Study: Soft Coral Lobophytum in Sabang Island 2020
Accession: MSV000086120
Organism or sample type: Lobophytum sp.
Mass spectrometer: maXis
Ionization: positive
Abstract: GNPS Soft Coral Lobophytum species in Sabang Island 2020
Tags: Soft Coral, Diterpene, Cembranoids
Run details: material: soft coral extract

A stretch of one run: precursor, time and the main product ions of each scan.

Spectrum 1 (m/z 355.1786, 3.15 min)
ions = [(93.0390,8),(95.0177,11),(105.0394,10),(107.0549,12),(121.0734,9),(131.0580,9),(133.0735,17),(135.0533,14),(135.0886,9),(145.0735,11),(151.0506,8),(159.0921,9),(171.0945,12),(175.0876,16),(183.0936,8),(211.1296,8),(353.1633,21),(355.1789,100)]

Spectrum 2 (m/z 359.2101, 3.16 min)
ions = [(105.0380,1),(121.0710,1),(131.0578,1),(145.0757,1),(157.0756,1),(159.0928,1),(161.0718,1),(171.0942,1),(197.1114,1),(343.1770,1),(357.1949,12),(359.2101,100)]

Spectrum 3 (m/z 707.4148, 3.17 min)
ions = [(355.1796,9),(356.1815,5),(357.1944,100),(358.1983,23),(359.2098,86),(360.2134,17),(361.2157,3),(369.1588,3),(371.1747,30),(372.1798,9),(373.1895,60),(374.1934,15),(375.2033,14),(389.1897,2),(389.2202,4)]

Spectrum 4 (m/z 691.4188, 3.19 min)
ions = [(355.1788,11),(356.1812,2),(357.1946,100),(358.1980,23),(359.2087,13),(360.2134,2)]

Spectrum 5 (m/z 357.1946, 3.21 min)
ions = [(95.0160,2),(95.0516,1),(105.0389,1),(109.0708,1),(119.0577,2),(121.0713,1),(131.0569,1),(133.0732,1),(147.0906,1),(151.0509,1),(157.0762,1),(159.0908,1),(175.0869,1),(247.1527,1),(329.1959,1),(339.1849,5),(355.1794,15),(357.1942,100)]

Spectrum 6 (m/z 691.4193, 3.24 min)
ions = [(355.1788,5),(357.1945,100),(358.1979,23),(359.2084,10)]

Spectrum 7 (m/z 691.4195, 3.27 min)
ions = [(355.1788,5),(357.1945,100),(358.1980,23),(359.2088,13),(360.2124,2)]

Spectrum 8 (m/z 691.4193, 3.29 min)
ions = [(355.1786,5),(357.1946,100),(358.1982,23),(359.2086,12),(360.2136,2)]

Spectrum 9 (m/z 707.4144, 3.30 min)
ions = [(355.1789,7),(356.1828,2),(357.1947,100),(358.1982,25),(359.2090,13),(360.2121,2),(369.1581,3),(370.1620,2),(371.1748,16),(372.1776,4),(373.1905,45),(374.1930,10),(375.2050,8),(375.2421,9),(376.2465,2)]

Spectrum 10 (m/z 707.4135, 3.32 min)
ions = [(355.1789,18),(356.1826,10),(357.1944,100),(358.1980,24),(359.2086,11),(360.2138,2),(369.1586,2),(371.1739,14),(372.1787,5),(373.1900,44),(374.1931,11),(375.2045,7),(375.2399,4)]

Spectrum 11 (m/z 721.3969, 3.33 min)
ions = [(203.0485,17),(355.1793,71),(356.1820,20),(357.1944,100),(358.1983,23),(359.2090,9),(371.1742,49),(372.1781,12),(373.1900,39),(374.1934,9),(385.1915,18),(386.1947,10),(387.1710,42),(387.2038,27),(388.1741,8),(389.1862,39),(390.1898,9),(391.2020,15)]

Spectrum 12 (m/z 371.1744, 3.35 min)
ions = [(105.0386,7),(119.0579,5),(131.0583,6),(133.0741,6),(143.0592,6),(145.0762,7),(147.0908,6),(161.0736,5),(163.0521,9),(173.1083,5),(177.0690,15),(189.0692,6),(247.0784,6),(327.1517,6),(355.1782,36),(356.1830,5),(369.1564,8),(371.1749,100)]

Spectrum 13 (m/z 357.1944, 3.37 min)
ions = [(95.0541,1),(105.0392,1),(119.0568,1),(131.0584,1),(135.0535,1),(145.0749,1),(147.0544,2),(157.0771,1),(161.0737,1),(163.0519,1),(171.0946,1),(175.0902,1),(177.0679,1),(209.1125,1),(327.1812,2),(339.1843,3),(355.1781,27),(357.1944,100)]

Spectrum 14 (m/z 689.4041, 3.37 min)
ions = [(355.1790,25),(356.1823,5),(357.1945,100),(358.1983,19),(359.2095,14),(360.2123,2)]

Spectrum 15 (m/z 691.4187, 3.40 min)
ions = [(355.1793,10),(356.1833,3),(357.1947,100),(358.1980,22),(359.2095,20),(360.2132,3)]

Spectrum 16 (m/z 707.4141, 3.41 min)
ions = [(327.1450,2),(355.1784,8),(356.1815,4),(357.1945,100),(358.1985,24),(359.2094,20),(360.2131,4),(371.1740,16),(372.1775,5),(373.1902,52),(374.1934,10),(375.2053,8)]

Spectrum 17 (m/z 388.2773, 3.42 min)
ions = [(105.0388,54),(107.0529,43),(109.0346,52),(119.0572,73),(121.0351,63),(133.0740,55),(145.0745,55),(149.0697,58),(163.0503,60),(169.0786,41),(271.1164,35),(315.1461,82),(343.1790,90),(356.2492,49),(357.1577,51),(371.1745,100),(373.1906,55),(386.1925,46)]

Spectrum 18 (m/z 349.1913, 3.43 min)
ions = [(93.0373,51),(105.0390,70),(107.0553,59),(119.0562,100),(131.0579,66),(133.0741,62),(135.0539,55),(143.0589,54),(145.0755,76),(149.0704,43),(157.0770,74),(159.0924,58),(161.0726,64),(171.0934,51),(173.0732,44),(175.0902,57),(177.0698,46),(183.0956,43)]

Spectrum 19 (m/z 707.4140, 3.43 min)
ions = [(343.1769,4),(355.1798,10),(356.1827,4),(357.1947,100),(358.1985,24),(359.2090,23),(360.2144,4),(371.1743,14),(372.1790,5),(373.1903,53),(374.1931,12),(375.2033,7),(375.2392,3)]

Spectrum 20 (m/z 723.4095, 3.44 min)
ions = [(315.1453,4),(343.1785,17),(344.1820,4),(355.1776,11),(357.1946,100),(358.1979,25),(359.2089,28),(360.2142,4),(371.1743,13),(372.1788,5),(373.1906,48),(374.1931,11),(375.2052,6),(387.1701,10),(387.2057,12),(389.1862,23),(390.1896,6),(391.2003,6)]

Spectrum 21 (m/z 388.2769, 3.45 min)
ions = [(58.0270,35),(95.0171,26),(107.0546,27),(131.0582,28),(135.0540,26),(145.0761,45),(149.0689,42),(163.0490,30),(175.0908,27),(208.1485,25),(271.1193,25),(327.1803,26),(329.1624,48),(343.1780,43),(356.2486,100),(357.2526,28),(371.1726,29),(386.1965,35)]

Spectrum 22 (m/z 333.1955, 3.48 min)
ions = [(105.0390,81),(107.0545,63),(109.0344,61),(119.0567,93),(121.0720,71),(131.0581,87),(133.0736,79),(135.0531,99),(143.0601,83),(145.0754,100),(147.0553,66),(149.0712,98),(157.0770,89),(159.0926,93),(161.0723,83),(171.0943,75),(173.0728,78),(175.0892,89)]

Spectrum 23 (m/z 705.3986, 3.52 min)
ions = [(355.1787,100),(356.1819,24),(357.1910,7),(371.1733,12),(372.1774,2),(373.1899,21),(374.1943,5),(375.2041,4)]

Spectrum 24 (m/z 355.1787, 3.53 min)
ions = [(105.0398,1),(107.0550,1),(119.0561,1),(131.0580,1),(133.0740,1),(143.0591,1),(145.0734,1),(157.0774,1),(161.0747,1),(163.0511,1),(177.0698,1),(327.1443,1),(337.1633,1),(353.1595,1),(355.1786,100)]

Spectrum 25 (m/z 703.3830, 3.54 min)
ions = [(339.1831,2),(341.2007,2),(353.1656,2),(354.1671,2),(355.1792,100),(356.1826,19),(357.1943,24),(358.1985,6),(359.2103,5),(369.1597,4),(369.1953,4),(371.1746,24),(372.1789,5),(373.1902,34),(374.1933,6),(375.2045,4)]

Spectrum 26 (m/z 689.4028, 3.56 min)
ions = [(339.1833,3),(341.1983,5),(353.1632,2),(355.1790,100),(356.1823,23),(357.1943,66),(358.1974,14),(359.2101,15),(360.2111,2),(371.1743,2),(373.1905,4)]

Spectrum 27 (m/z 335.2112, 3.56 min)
ions = [(95.0163,46),(105.0389,91),(107.0549,71),(109.0348,81),(119.0571,82),(121.0723,54),(131.0588,74),(133.0740,90),(135.0541,61),(143.0598,70),(145.0760,83),(147.0910,46),(149.0704,100),(157.0773,73),(159.0929,65),(161.0721,92),(171.0937,48),(175.0894,72)]

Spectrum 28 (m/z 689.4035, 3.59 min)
ions = [(339.1823,8),(340.1883,4),(341.1987,7),(343.1765,2),(343.2141,6),(353.1625,6),(354.1684,3),(355.1789,86),(356.1824,21),(357.1944,100),(358.1983,18),(359.2102,19),(360.2131,3),(371.1745,3),(373.1898,9)]

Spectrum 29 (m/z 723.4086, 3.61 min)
ions = [(339.1833,3),(354.1690,2),(355.1787,47),(356.1824,13),(357.1936,10),(358.1971,3),(359.2100,5),(371.1746,29),(372.1779,8),(373.1900,100),(374.1938,22),(375.2020,6),(375.2422,3),(385.1913,2),(387.2055,3),(389.1854,4),(391.2014,2)]

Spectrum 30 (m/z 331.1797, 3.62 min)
ions = [(105.0391,91),(107.0547,64),(119.0567,94),(131.0585,77),(133.0740,82),(135.0539,100),(143.0596,65),(145.0756,100),(149.0714,87),(157.0780,88),(159.0935,82),(161.0728,86),(169.0785,65),(173.0734,71),(175.0907,79),(177.0689,83),(183.0946,71),(187.0903,77)]
